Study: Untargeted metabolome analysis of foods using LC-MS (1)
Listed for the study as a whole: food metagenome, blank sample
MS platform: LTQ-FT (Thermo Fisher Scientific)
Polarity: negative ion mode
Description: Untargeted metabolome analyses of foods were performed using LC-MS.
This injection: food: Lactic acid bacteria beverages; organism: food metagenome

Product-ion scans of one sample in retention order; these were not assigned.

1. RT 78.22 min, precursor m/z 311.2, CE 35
HIGH, >40%: 183.0 293.2 | MID, 10-40%: 184.1 249.3 267.3 311.2 | LOW, <10%: 111.0 185.1 197.1 198.1 199.1 247.3 251.3 253.3 265.1 282.2

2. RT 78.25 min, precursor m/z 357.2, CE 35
HIGH, >40%: 339.3 | LOW, <10%: 285.3 299.2 313.4 321.2 323.3 341.3

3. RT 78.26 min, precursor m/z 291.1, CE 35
HIGH, >40%: 211.2 | MID, 10-40%: 227.1 272.8 | LOW, <10%: 245.2

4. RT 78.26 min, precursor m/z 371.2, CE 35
HIGH, >40%: 353.2 | LOW, <10%: 243.2 271.0 285.2 325.1 327.3 335.3

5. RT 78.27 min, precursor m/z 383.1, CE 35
HIGH, >40%: 323.2 341.2 | MID, 10-40%: 339.2 365.3 | LOW, <10%: 336.6 337.3 366.1

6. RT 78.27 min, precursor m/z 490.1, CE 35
HIGH, >40%: 454.3 | MID, 10-40%: 471.5 472.3 | LOW, <10%: 394.1 432.5 443.9 445.1 455.3

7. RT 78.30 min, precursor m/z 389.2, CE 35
HIGH, >40%: 247.1 261.1 275.2 289.2 343.1 371.3 | MID, 10-40%: 128.8 156.8 201.2 205.2 219.1 233.2 259.2 303.3 315.2 321.2 372.2 373.5 | LOW, <10%: 159.0 227.0 243.2 271.2 287.1 346.1 347.0 349.3 353.5 357.6

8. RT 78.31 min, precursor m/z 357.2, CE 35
HIGH, >40%: 339.3 | MID, 10-40%: 341.4 | LOW, <10%: 271.3 277.3 299.3 313.2 323.3

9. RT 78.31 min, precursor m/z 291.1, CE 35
HIGH, >40%: 211.2 | MID, 10-40%: 227.1 | LOW, <10%: 272.2 273.1

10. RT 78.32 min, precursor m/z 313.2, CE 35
HIGH, >40%: 233.2 295.2 | MID, 10-40%: 184.9 234.2 251.2 253.2 255.2 267.3 269.1 | LOW, <10%: 127.2 169.3 181.1 182.9 184.1 186.0 197.1 229.2 239.1 241.0 270.7 277.4 293.2 297.5 313.0

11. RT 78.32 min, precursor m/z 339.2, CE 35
HIGH, >40%: 321.4 | MID, 10-40%: 183.1 323.3 | LOW, <10%: 184.1 271.2 291.4 293.2 295.2 339.3

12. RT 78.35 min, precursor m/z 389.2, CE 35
HIGH, >40%: 275.2 289.2 371.3 | MID, 10-40%: 205.1 219.1 233.1 247.2 261.4 301.4 303.4 315.3 329.2 353.1 372.2 | LOW, <10%: 129.1 157.3 171.3 172.9 175.2 191.1 199.0 213.6 215.1 231.2 287.0 317.2 343.1 361.5

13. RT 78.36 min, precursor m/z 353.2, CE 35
HIGH, >40%: 335.4 | MID, 10-40%: 259.4 309.1 334.8 337.2 | LOW, <10%: 171.1 219.7 228.9 269.1 283.1 293.1 306.7 317.3

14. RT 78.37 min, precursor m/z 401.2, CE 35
HIGH, >40%: 321.3 | LOW, <10%: 355.3 382.8 383.4

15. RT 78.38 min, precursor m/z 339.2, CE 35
HIGH, >40%: 183.1 321.3 | MID, 10-40%: 323.3 | LOW, <10%: 169.1 184.0 275.3 281.0 295.2

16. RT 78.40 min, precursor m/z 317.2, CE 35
HIGH, >40%: 299.2

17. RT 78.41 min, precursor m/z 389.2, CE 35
HIGH, >40%: 247.0 275.2 371.4 | MID, 10-40%: 187.2 191.0 205.0 219.2 233.1 261.3 289.3 303.3 315.3 327.4 329.0 339.3 341.2 343.1 353.3 370.7 372.4 389.1 | LOW, <10%: 173.0 229.2 259.0 301.3 317.2 345.3 355.4

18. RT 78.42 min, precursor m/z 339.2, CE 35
HIGH, >40%: 321.3 | MID, 10-40%: 183.0 323.3 | LOW, <10%: 169.9 184.1 197.0 239.1 267.1 275.4 291.2 293.4 295.2 322.4

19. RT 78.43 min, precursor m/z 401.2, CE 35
HIGH, >40%: 321.3 | LOW, <10%: 355.2 383.0

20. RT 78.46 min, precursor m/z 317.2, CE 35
HIGH, >40%: 299.3 | LOW, <10%: 301.3

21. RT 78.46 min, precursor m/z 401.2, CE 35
HIGH, >40%: 321.3 | LOW, <10%: 355.2 383.4

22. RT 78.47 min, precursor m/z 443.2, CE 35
HIGH, >40%: 406.4 407.4 408.3 425.2 | MID, 10-40%: 227.1 287.0 303.0 311.3 335.2 337.2 339.4 353.2 358.2 360.2 369.2 371.5 375.2 378.6 384.4 389.2 396.5 397.3 398.4 399.3 401.4 409.5 413.5 | LOW, <10%: 365.0

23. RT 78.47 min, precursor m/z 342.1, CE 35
HIGH, >40%: 323.3 324.3 | MID, 10-40%: 180.0 298.2 325.3 326.2 | LOW, <10%: 113.0 149.7 162.0 178.9 185.1 186.0 213.7 223.3 279.4 293.4 295.6 297.4 299.1 306.2

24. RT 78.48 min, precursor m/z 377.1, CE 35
HIGH, >40%: 341.2 | MID, 10-40%: 333.1 358.2 359.3 | LOW, <10%: 215.1 315.0 331.2 347.1 357.1

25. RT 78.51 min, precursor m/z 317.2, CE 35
HIGH, >40%: 299.3 | LOW, <10%: 301.3

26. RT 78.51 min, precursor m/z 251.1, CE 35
HIGH, >40%: 251.3 | MID, 10-40%: 97.0 143.0 149.0 193.0 195.2 207.2 209.2 222.1 223.2 233.1 | LOW, <10%: 101.1 113.0 119.3 131.2 136.9 154.6 160.7 163.3 165.3 173.1 179.0 180.2 183.2 191.1 205.1 208.2 214.9

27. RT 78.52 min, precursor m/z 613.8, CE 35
HIGH, >40%: 311.1 329.9 341.3 407.1 499.1 523.2 545.7 566.8 575.8 595.0 595.6 | MID, 10-40%: 233.0 333.2 358.1 381.3 439.0 445.2 476.4 495.1 517.6 530.6 551.2 555.7 556.7 567.4 577.4 593.1 597.4

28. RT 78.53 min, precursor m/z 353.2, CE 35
HIGH, >40%: 335.3 | MID, 10-40%: 259.2 337.3 | LOW, <10%: 183.1 299.1 307.2 309.4

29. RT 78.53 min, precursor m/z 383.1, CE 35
HIGH, >40%: 341.1 | MID, 10-40%: 323.1 365.3 | LOW, <10%: 289.2 302.2 325.1 337.4 339.2 347.2 367.5

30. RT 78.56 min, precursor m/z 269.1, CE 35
HIGH, >40%: 225.3 251.2 | MID, 10-40%: 207.2 209.2 239.1 | LOW, <10%: 126.1 143.1 151.1 165.2 171.2 197.0 199.0 205.2 210.0 223.0 226.9 233.1 236.5 241.0 249.3 253.2
